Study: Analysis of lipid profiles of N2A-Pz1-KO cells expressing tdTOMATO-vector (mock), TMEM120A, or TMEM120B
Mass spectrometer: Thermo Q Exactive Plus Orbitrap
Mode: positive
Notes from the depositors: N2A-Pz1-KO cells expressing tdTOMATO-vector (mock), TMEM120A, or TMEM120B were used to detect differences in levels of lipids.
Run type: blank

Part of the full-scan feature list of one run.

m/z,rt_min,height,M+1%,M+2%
533.8839,15.03,2.2e5,-,-
650.0045,15.03,9.4e4,-,-
705.4994,15.03,5.9e4,54,-
647.5576,15.06,8.7e4,42,-
806.6199,15.06,7.8e4,-,-
593.9416,15.07,8.1e5,29,-
642.6022,15.07,3.4e5,41,-
621.9732,15.08,1.3e5,-,-
657.5848,15.09,1.6e5,-,-
607.5652,15.10,8.8e4,48,-
636.5554,15.10,6.3e4,35,-
656.5814,15.13,4.0e5,-,-
864.8521,15.14,8.2e4,-,-
369.3510,15.15,1.5e5,32,-
625.9677,15.17,1.5e5,31,-
565.9103,15.17,8.1e5,-,-
548.4673,15.17,9.2e4,-,-
865.8555,15.17,5.9e4,-,-
653.9989,15.19,1.1e5,-,-
722.6072,15.23,8.5e4,49,-
647.4579,15.24,3.1e5,50,12
564.9883,15.24,1.1e5,-,-
566.9120,15.28,2.1e5,19,-
684.6127,15.36,2.5e5,47,12
409.2369,15.36,9.9e4,-,-
566.6229,15.36,7.1e4,40,-
563.9153,15.36,1.6e5,-,-
712.6442,15.56,1.1e5,44,-
735.6275,15.57,9.4e4,58,-
608.6698,15.67,6.5e4,57,-
740.6754,15.84,1.0e5,-,-
524.5397,15.85,6.1e4,38,-
550.5554,15.87,1.8e5,-,-
551.5588,15.91,7.0e4,20,-
792.7067,15.95,6.8e4,45,-
650.7166,16.00,6.6e4,-,-
780.7067,16.01,6.0e4,48,-
564.5709,16.05,6.5e4,32,-
806.7223,16.09,6.1e4,55,-
768.7067,16.10,1.5e5,49,-
589.9471,16.11,5.9e4,-,-
1055.8993,16.14,9.9e4,79,-
794.7224,16.16,1.1e5,57,-
552.5710,16.17,7.4e4,42,-
578.5865,16.19,1.2e5,42,-
782.7224,16.21,1.2e5,50,17
820.7379,16.22,9.7e4,-,-
808.7380,16.32,1.0e5,-,-
692.7634,16.32,6.0e4,-,-
834.7536,16.38,8.3e4,52,-
796.7379,16.38,2.1e5,60,18
501.4080,16.39,1.5e5,-,-
822.7537,16.45,1.2e5,58,-
892.8835,16.51,6.4e4,68,-
848.7692,16.52,8.9e4,55,-
810.7537,16.54,1.4e5,54,17
606.6177,16.55,7.7e4,-,-
536.9570,16.64,1.0e5,-,-
836.7693,16.64,7.7e4,-,-
824.7692,16.74,2.3e5,52,19
850.7849,16.80,8.5e4,64,-
838.7850,16.88,8.4e4,-,-
876.8005,16.89,6.9e4,69,-
902.8161,16.91,9.7e4,62,-
529.4395,16.96,1.0e5,-,-
455.3872,17.08,7.4e4,-,-
515.4237,17.11,1.5e5,-,-
852.8004,17.12,1.2e5,64,-
487.3923,17.41,7.6e4,-,-
880.8318,17.51,9.2e4,-,-
369.3511,17.53,1.7e5,29,-
595.9408,17.91,7.2e4,-,-
597.9360,18.51,2.3e5,-,-
555.8892,19.25,7.1e4,-,-
371.1623,19.28,6.2e4,-,-
311.1259,19.56,5.9e4,-,-
537.8785,20.33,1.7e5,-,-
357.1466,20.56,7.0e4,-,-
393.2969,20.97,8.2e4,-,-
307.0991,21.39,9.0e4,13,-
517.2122,22.05,6.1e4,17,-
516.2086,22.07,2.4e5,-,-
521.1640,22.09,7.7e4,29,9
476.3069,22.11,6.1e4,-,-
331.2087,22.13,8.7e4,-,-
383.2036,22.16,5.0e5,20,-
365.1356,22.16,1.7e5,-,-
408.9603,22.18,6.4e4,11,31
353.9761,22.18,6.2e4,-,-
435.9794,22.19,6.5e4,-,-
337.1043,22.19,1.7e5,22,-
360.1501,22.19,1.1e5,-,-
365.1056,22.20,1.5e5,14,-
399.1781,22.23,1.2e5,-,-
597.0112,22.23,1.0e5,18,-
433.0049,22.24,4.0e5,12,2
351.0017,22.25,5.1e5,9,-
515.0083,22.25,2.5e5,14,-
329.0072,22.27,1.5e5,12,13
411.0104,22.27,6.4e4,15,13
353.2226,22.30,7.8e4,-,-
404.9932,22.55,1.2e5,14,15
322.9900,22.59,1.8e5,-,-
341.0006,22.61,7.7e4,12,-
361.1019,22.62,9.3e4,12,17
319.0550,22.64,1.2e5,-,-
480.9794,22.64,7.0e4,-,-
301.0444,22.65,1.3e5,9,17
377.0795,22.69,8.4e4,14,-
496.9569,22.72,1.7e5,-,-
414.9536,22.74,1.2e5,12,-
316.9969,22.80,8.0e4,-,-
316.9969,23.50,6.5e4,-,-
316.9969,23.54,6.2e4,-,-
316.9969,23.71,6.2e4,-,-
316.9969,23.77,6.0e4,-,-
316.9969,23.83,5.9e4,-,-
